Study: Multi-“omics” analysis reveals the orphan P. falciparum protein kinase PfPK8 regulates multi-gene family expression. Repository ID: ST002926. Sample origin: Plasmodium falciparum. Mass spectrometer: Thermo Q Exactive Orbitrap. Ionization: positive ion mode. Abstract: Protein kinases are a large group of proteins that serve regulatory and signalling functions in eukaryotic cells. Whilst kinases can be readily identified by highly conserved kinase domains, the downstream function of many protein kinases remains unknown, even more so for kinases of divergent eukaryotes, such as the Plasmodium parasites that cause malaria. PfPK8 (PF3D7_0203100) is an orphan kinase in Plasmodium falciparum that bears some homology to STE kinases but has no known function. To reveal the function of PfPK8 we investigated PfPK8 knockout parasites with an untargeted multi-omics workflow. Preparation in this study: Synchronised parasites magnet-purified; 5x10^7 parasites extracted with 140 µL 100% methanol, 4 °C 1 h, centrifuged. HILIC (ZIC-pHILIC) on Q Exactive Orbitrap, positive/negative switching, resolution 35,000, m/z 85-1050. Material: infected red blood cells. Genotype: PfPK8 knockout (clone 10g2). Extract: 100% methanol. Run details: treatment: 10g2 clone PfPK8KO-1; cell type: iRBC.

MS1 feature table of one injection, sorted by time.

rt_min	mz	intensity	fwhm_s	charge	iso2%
4.01	271.226	7.8e5	6	-	-
4.01	1205.322	7.6e5	6	-	-
4.01	480.156	4.9e5	16	-	-
4.02	297.082	1.0e6	15	-	-
4.04	752.523	1.2e6	10	-	-
4.04	86.066	1.1e6	12	-	-
4.04	273.206	1.1e6	5	-	-
4.04	332.243	9.7e5	6	-	-
4.05	804.552	1.0e6	12	-	-
4.05	89.618	3.5e5	16	-	-
4.05	189.892	3.4e5	15	-	-
4.07	722.560	9.1e5	22	-	-
4.07	702.504	3.9e5	10	-	-
4.08	758.425	9.7e5	4	-	-
4.08	371.265	3.9e5	16	-	-
4.10	87.287	1.3e6	8	-	-
4.10	814.625	1.0e6	19	-	-
4.10	259.190	9.1e5	6	-	-
4.10	793.557	4.3e5	7	-	-
4.11	692.521	1.3e6	19	-	-
4.11	318.227	1.3e6	7	-	-
4.11	739.510	1.1e6	12	-	-
4.11	332.119	8.6e5	5	-	-
4.11	190.269	4.3e5	55	-	-
4.11	190.395	4.1e5	43	-	-
4.11	189.640	3.2e5	14	-	-
4.11	298.083	2.8e5	13	-	-
4.13	184.074	6.5e5	8	-	-
4.13	299.221	4.9e5	16	-	-
4.13	197.152	2.9e5	9	-	-
4.16	778.596	8.4e5	18	-	-
4.16	245.174	8.1e5	6	-	-
4.16	691.508	7.4e5	19	-	-
4.16	785.647	4.9e5	14	-	-
4.16	85.842	4.3e5	25	-	-
4.16	87.846	3.5e5	42	-	-
4.19	86.066	1.1e6	8	-	-
4.19	279.159	9.1e5	8	-	-
4.20	667.521	1.2e6	6	-	-
4.20	231.159	1.2e6	6	-	-
4.22	290.196	1.1e6	9	-	-
4.22	788.765	9.3e5	8	-	-
4.22	758.713	9.3e5	8	-	-
4.22	224.063	4.1e5	7	-	-
4.23	89.842	7.4e5	4	-	-
4.23	87.063	4.9e5	14	-	-
4.23	764.534	4.2e5	14	-	-
4.26	610.186	1.2e6	10	-	-
4.26	651.301	1.2e6	7	-	-
4.26	651.747	8.3e5	9	-	-
4.28	800.617	6.0e5	10	-	-
4.28	268.191	3.8e5	5	-	-
4.30	710.002	1.1e6	24	-	-
4.30	626.841	1.1e6	11	-	-
4.30	215.164	2.7e5	6	-	-
4.31	623.095	1.3e6	6	-	-
4.33	666.423	1.3e6	11	-	-
4.33	701.559	1.3e6	10	-	-
4.33	697.440	1.2e6	6	-	-
4.33	617.280	1.1e6	18	-	-
4.33	217.143	1.0e6	8	-	-
4.33	276.180	8.0e5	14	-	-
4.33	623.496	7.1e5	9	-	-
4.34	641.517	1.3e6	8	-	-
4.34	715.229	8.2e5	11	-	-
4.34	128.070	3.0e5	5	-	-
4.36	86.066	1.0e6	9	-	-
4.36	731.603	9.2e5	22	-	-
4.36	626.953	8.1e5	9	-	-
4.36	619.094	7.9e5	7	-	-
4.36	680.929	7.7e5	23	-	-
4.36	86.178	4.7e5	104	-	-
4.36	616.947	4.5e5	9	-	-
4.36	648.159	4.2e5	11	-	-
4.37	640.406	1.3e6	6	-	-
4.37	645.108	1.1e6	15	-	-
4.37	741.466	1.0e6	8	-	-
4.37	668.424	7.2e5	12	-	-
4.37	1131.302	6.0e5	7	-	-
4.37	706.594	3.9e5	15	-	-
4.39	719.897	1.3e6	12	-	-
4.39	627.065	1.3e6	11	-	-
4.39	627.496	1.2e6	10	-	-
4.39	680.986	1.2e6	9	-	-
4.39	747.219	1.1e6	5	-	-
4.39	651.634	8.8e5	7	-	-
4.39	741.589	8.7e5	12	-	-
4.39	648.501	8.4e5	4	-	-
4.39	777.616	7.7e5	12	-	-
4.39	719.325	3.9e5	6	-	-
4.40	636.803	1.3e6	12	-	-
4.40	642.531	1.3e6	4	-	-
4.40	700.552	1.2e6	8	-	-
4.40	685.328	7.6e5	7	-	-
4.40	612.055	7.3e5	9	-	-
4.40	624.488	6.6e5	14	-	-
4.42	715.003	1.3e6	5	-	-
4.42	685.433	1.3e6	13	3	-
4.42	671.625	1.3e6	8	-	-
4.42	641.851	1.1e6	8	-	-
4.42	703.194	9.7e5	7	-	-
4.42	802.126	8.4e5	10	-	-
4.42	725.012	6.5e5	6	-	-
4.42	982.271	5.6e5	5	-	-
4.42	539.146	3.6e5	10	-	-
4.42	650.438	3.1e5	8	-	-
4.43	636.849	1.3e6	7	-	-
4.43	646.298	1.2e6	5	-	-
4.43	626.730	1.2e6	6	-	-
4.43	685.133	1.2e6	25	-	-
4.43	689.334	1.1e6	8	-	-
4.43	710.225	1.1e6	13	-	-
4.43	652.138	8.8e5	6	-	-
4.43	622.172	7.4e5	15	-	-
4.43	715.950	6.4e5	8	-	-
4.43	584.524	2.9e5	6	-	-
4.43	703.514	2.9e5	5	-	-
4.43	85.842	2.5e5	12	-	-
4.45	610.088	1.1e6	10	-	-
4.45	612.390	1.1e6	7	-	-
4.45	698.139	1.0e6	6	-	-
4.45	724.789	9.9e5	8	-	-
4.45	628.100	7.5e5	7	-	-
4.45	612.504	7.5e5	7	-	-
4.45	698.240	6.7e5	12	-	-
4.45	702.559	6.5e5	11	-	-
4.45	741.715	3.6e5	6	-	-
4.46	757.973	1.1e6	6	-	-
4.46	689.636	1.1e6	6	-	-
4.46	262.165	9.4e5	10	-	-
4.46	667.122	9.1e5	15	-	-
4.46	710.450	7.0e5	7	-	-
4.46	669.921	6.3e5	11	-	-
4.48	636.958	1.3e6	9	-	-
4.48	646.631	1.2e6	10	-	-
4.48	636.904	1.1e6	14	-	-
4.48	614.288	1.0e6	9	-	-
4.48	675.925	9.8e5	9	-	-
4.48	802.629	9.5e5	8	-	-
4.48	651.746	8.5e5	5	-	-
4.48	700.666	6.1e5	8	-	-
4.48	171.149	3.0e5	20	-	-
4.49	641.406	1.2e6	19	-	-
4.49	644.407	1.2e6	6	-	-
4.49	700.106	1.0e6	13	3	-
4.49	623.496	1.0e6	7	-	-
4.49	648.231	9.0e5	5	-	-
4.49	750.593	7.7e5	6	-	-
4.49	631.800	7.0e5	6	-	-
4.49	628.489	6.5e5	9	-	-
4.49	220.154	3.8e5	7	-	-
4.51	739.462	9.0e5	10	-	-
4.51	228.196	6.0e5	18	-	-
4.53	676.030	1.3e6	7	-	-
4.53	641.306	1.3e6	9	-	-
4.53	760.768	1.3e6	4	-	-
4.53	628.214	1.2e6	11	-	-
4.53	690.504	1.1e6	15	1	-
4.53	203.127	9.7e5	7	-	-
4.53	695.772	7.2e5	9	-	-
4.53	693.739	6.7e5	6	-	-
4.53	785.367	6.0e5	6	-	-
4.53	185.117	5.8e5	9	-	-
4.53	789.542	3.8e5	5	-	-
4.53	627.398	3.1e5	8	-	-
4.54	631.732	9.2e5	6	-	-
4.54	681.097	8.9e5	6	-	-
4.54	787.664	8.5e5	31	-	-
4.54	725.078	6.8e5	15	-	-
4.54	617.171	6.5e5	7	-	-
4.54	670.174	5.8e5	9	-	-
4.56	627.996	1.0e6	12	-	-
4.56	705.443	9.7e5	21	-	-
4.56	645.809	3.6e5	11	-	-
4.56	693.637	3.4e5	6	-	-
4.56	314.277	3.1e5	6	-	-
4.56	245.138	3.0e5	6	-	-
4.57	640.315	1.4e6	8	-	-
4.57	651.635	8.4e5	7	-	-
4.57	632.527	3.5e5	8	-	-
4.59	695.552	1.2e6	4	-	-
4.59	632.201	1.0e6	6	-	-
4.59	693.533	9.9e5	8	-	-
4.59	710.114	9.7e5	6	-	-
4.59	758.226	8.0e5	5	-	-
4.59	747.092	6.6e5	5	-	-
4.59	213.112	3.4e5	13	-	-
4.59	733.611	3.3e5	10	-	-
4.59	807.505	3.2e5	6	-	-
4.59	227.127	1.9e5	7	-	-
4.60	714.781	1.3e6	6	-	-
4.60	640.224	8.5e5	7	-	-
4.60	834.224	3.2e5	6	-	-
4.62	623.195	8.6e5	5	-	-
4.62	619.093	7.0e5	12	-	-
4.63	708.446	7.5e5	5	-	-
4.63	730.466	6.1e5	6	-	-
4.63	231.123	3.8e5	11	-	-
4.65	646.299	1.3e6	9	-	-
4.65	360.319	1.2e6	15	-	-
4.65	702.642	9.1e5	5	-	-
4.65	480.310	8.7e5	9	-	-
4.65	687.183	5.9e5	4	-	-
4.65	187.133	2.6e5	6	-	-
4.66	663.218	1.1e6	6	-	-
4.66	248.149	1.1e6	8	-	-
4.66	171.101	9.0e5	6	-	-
4.66	481.349	7.4e5	12	-	-
4.66	618.691	7.0e5	10	-	-
4.66	428.373	7.0e5	12	-	-
4.66	279.159	6.6e5	10	-	-
4.66	206.139	6.2e5	6	-	-
4.68	656.525	1.2e6	6	-	-
4.68	631.955	9.9e5	6	-	-
4.68	86.066	9.2e5	16	-	-
4.68	653.912	9.0e5	5	-	-
4.69	627.496	1.3e6	6	-	-
4.69	800.615	8.9e5	21	-	-
4.69	510.392	8.0e5	13	-	-
4.69	86.952	7.1e5	11	-	-
4.69	518.324	6.5e5	7	-	-
4.69	215.128	3.8e5	19	-	-
4.69	342.308	3.8e5	8	-	-
4.69	179.106	2.9e5	13	-	-
4.69	702.940	2.7e5	9	-	-
4.71	520.339	1.2e6	10	-	-
4.72	523.359	1.0e6	8	-	-
4.72	494.360	7.2e5	6	-	-
4.72	510.356	5.4e5	10	-	-
4.74	690.553	8.5e5	8	-	-
4.74	434.244	6.7e5	7	-	-
4.74	662.568	6.0e5	15	-	-
4.74	668.514	3.0e5	6	-	-
4.76	87.511	1.2e6	7	-	-
4.76	234.133	9.1e5	6	-	-
4.76	217.107	8.1e5	9	-	-
4.76	169.086	7.0e5	8	-	-
4.76	454.295	5.0e5	9	-	-
4.77	452.312	1.3e6	5	-	-
4.77	641.517	9.1e5	7	-	-
4.77	199.096	7.1e5	6	-	-
4.77	157.086	6.8e5	9	-	-
4.79	649.611	1.3e6	5	-	-
4.79	627.698	1.1e6	4	-	-
4.79	750.593	6.6e5	9	-	-
4.79	239.139	6.2e5	7	-	-
4.79	218.138	3.3e5	6	-	-
4.79	85.842	2.6e5	10	-	-
4.80	526.373	1.3e6	8	-	-
4.80	396.224	1.3e6	4	-	-
4.80	410.239	1.2e6	5	-	-
4.80	231.170	1.2e6	9	-	-
4.80	215.175	1.0e6	7	-	-
4.80	671.623	1.0e6	8	-	-
4.80	244.154	1.0e6	6	-	-
4.80	598.419	9.7e5	4	-	-
4.80	230.139	8.4e5	8	-	-
4.80	415.254	7.5e5	3	-	-
4.80	597.433	4.8e5	5	-	-
4.80	228.179	4.2e5	35	-	-
4.80	161.081	4.2e5	6	-	-
4.80	204.123	4.0e5	13	-	-
4.82	761.441	1.3e6	27	-	-
4.82	469.339	1.2e6	6	-	-
4.82	256.639	1.2e6	6	-	-
4.82	359.217	1.2e6	6	-	-
4.82	339.251	9.2e5	5	-	-
4.82	265.645	9.0e5	6	-	-
4.82	86.952	8.9e5	8	-	-
4.82	361.139	8.8e5	5	-	-
4.82	175.096	8.3e5	7	-	-
4.82	355.222	7.8e5	5	-	-
4.82	331.254	7.5e5	8	-	-
4.82	111.044	4.3e5	5	-	-
4.82	368.229	3.8e5	6	-	-
4.83	705.583	1.1e6	47	-	-
4.83	412.304	1.1e6	4	-	-
4.83	601.320	8.3e5	4	-	-
4.85	419.214	8.0e5	9	-	-
4.85	759.644	5.1e5	20	-	-
4.85	171.065	4.5e5	6	-	-
4.86	462.349	1.3e6	10	-	-
4.86	86.066	1.0e6	5	-	-
4.86	232.154	7.9e5	13	-	-
4.86	797.588	6.1e5	13	-	-
4.88	777.616	9.5e5	16	-	-
4.88	802.628	9.0e5	6	-	-
4.88	87.287	8.7e5	20	-	-
4.88	87.846	5.2e5	31	-	-
4.88	662.920	4.6e5	8	-	-
4.88	812.543	4.1e5	19	-	-
4.90	605.550	3.4e5	9	-	-
4.93	645.308	1.0e6	8	-	-
4.93	626.572	9.9e5	5	-	-
4.93	146.081	9.1e5	21	-	-
4.93	812.675	4.1e5	29	-	-
4.93	239.149	3.7e5	13	-	-
4.93	86.728	2.4e5	5	-	-
4.94	761.735	1.2e6	22	-	-
4.94	355.368	1.0e6	8	-	-
4.94	462.851	7.2e5	12	-	-
4.94	755.542	7.0e5	8	-	-
4.94	190.269	3.2e5	56	-	-
4.96	86.066	8.8e5	4	-	-
4.96	429.373	7.7e5	25	-	-
4.97	614.565	1.0e6	9	-	-
4.97	124.087	5.8e5	41	-	-
4.99	661.559	7.8e5	28	-	-
4.99	203.139	7.8e5	12	-	-
4.99	229.154	5.1e5	15	-	-
4.99	312.326	2.4e5	6	-	-
5.01	280.263	1.3e6	31	-	-
5.01	838.627	9.6e5	9	-	-
5.01	764.529	6.2e5	16	-	-
5.01	585.528	3.8e5	29	-	-
5.01	239.237	3.1e5	14	-	-
5.02	632.525	1.3e6	8	-	-
5.02	247.166	1.1e6	23	-	-
5.02	171.113	8.9e5	13	-	-
5.02	336.326	5.5e5	14	-	-
5.02	383.330	3.0e5	27	-	-
5.02	357.283	2.8e5	37	-	-
5.04	166.050	5.9e5	5	-	-
5.04	403.197	3.5e5	10	-	-
5.04	177.127	3.4e5	22	-	-
5.04	146.980	2.9e5	10	-	-
5.04	89.954	2.3e5	16	-	-
5.05	392.287	9.2e5	42	-	-
5.05	104.070	6.6e5	10	-	-
5.05	256.175	2.2e5	7	-	-
5.07	86.952	7.2e5	12	-	-
5.08	608.524	1.3e6	50	-	-
5.08	349.265	7.4e5	8	2	-
5.08	755.540	6.9e5	17	-	-
5.08	822.600	6.8e5	9	-	-
5.08	415.237	5.9e5	20	-	-
5.08	111.044	3.0e5	12	-	-
5.08	122.096	2.7e5	5	-	-
5.08	397.271	2.7e5	17	-	-
5.10	603.535	5.5e5	9	-	-
5.11	190.107	5.0e5	32	-	-
5.13	339.290	1.1e6	27	-	-
5.13	662.570	1.0e6	47	-	-
5.13	648.628	5.6e5	34	-	-
5.13	87.621	4.8e5	15	-	-
5.15	536.166	6.6e5	14	-	-
5.15	228.196	3.0e5	10	-	-
5.16	814.624	8.3e5	46	-	-
5.18	586.540	9.3e5	29	-	-
5.18	624.555	6.4e5	9	-	-
5.18	760.810	6.4e5	8	-	-
5.18	193.600	2.9e5	57	-	-
5.18	739.510	2.7e5	8	-	-
5.18	701.556	2.4e5	8	-	-
5.19	87.511	1.3e6	10	-	-
5.19	245.149	9.2e5	21	-	-
5.19	86.066	9.0e5	6	-	-
5.19	787.665	8.6e5	15	-	-
5.19	86.952	7.7e5	8	-	-
5.19	658.540	7.0e5	30	-	-
5.19	609.529	4.8e5	12	-	-
5.19	758.713	3.7e5	9	-	-
5.19	401.341	2.5e5	24	-	-
5.21	524.372	5.9e5	15	-	-
5.21	223.063	5.9e5	26	-	-
5.21	89.842	3.4e5	6	-	-
5.21	87.846	3.2e5	8	-	-
5.21	267.268	2.3e5	8	-	-
5.22	348.773	1.1e6	12	-	-
5.22	688.586	5.3e5	8	-	-
5.22	691.510	4.8e5	17	-	-
5.22	90.066	3.1e5	49	-	-
5.24	87.621	4.1e5	10	-	-
5.26	802.631	1.1e6	5	-	-
5.26	793.559	5.8e5	8	-	-
5.26	89.842	4.8e5	12	-	-
5.26	101.071	2.6e5	10	-	-
5.27	86.952	7.2e5	11	-	-
5.27	598.539	6.7e5	21	-	-
5.27	212.121	6.6e5	8	-	-
5.27	686.571	6.4e5	6	-	-
5.29	349.265	1.1e6	8	-	-
5.29	800.615	8.3e5	10	-	-
5.29	659.543	2.7e5	7	-	-
5.30	86.066	8.1e5	7	-	-
5.30	798.600	7.1e5	15	-	-
5.30	750.593	6.0e5	15	-	-
5.30	348.289	3.0e5	11	-	-
5.32	369.240	5.6e5	13	-	-
5.32	231.170	2.5e5	9	-	-
5.33	314.277	8.6e5	16	-	-
5.33	788.769	7.8e5	34	-	-
5.33	663.574	2.9e5	21	-	-
5.33	90.409	2.0e5	7	-	-
5.35	100.075	1.0e6	24	-	-
5.35	788.462	7.0e5	16	-	-
5.35	238.115	5.8e5	14	-	-
5.35	350.316	5.1e5	10	-	-
5.35	381.298	2.5e5	13	-	-
5.37	349.766	3.1e5	9	-	-
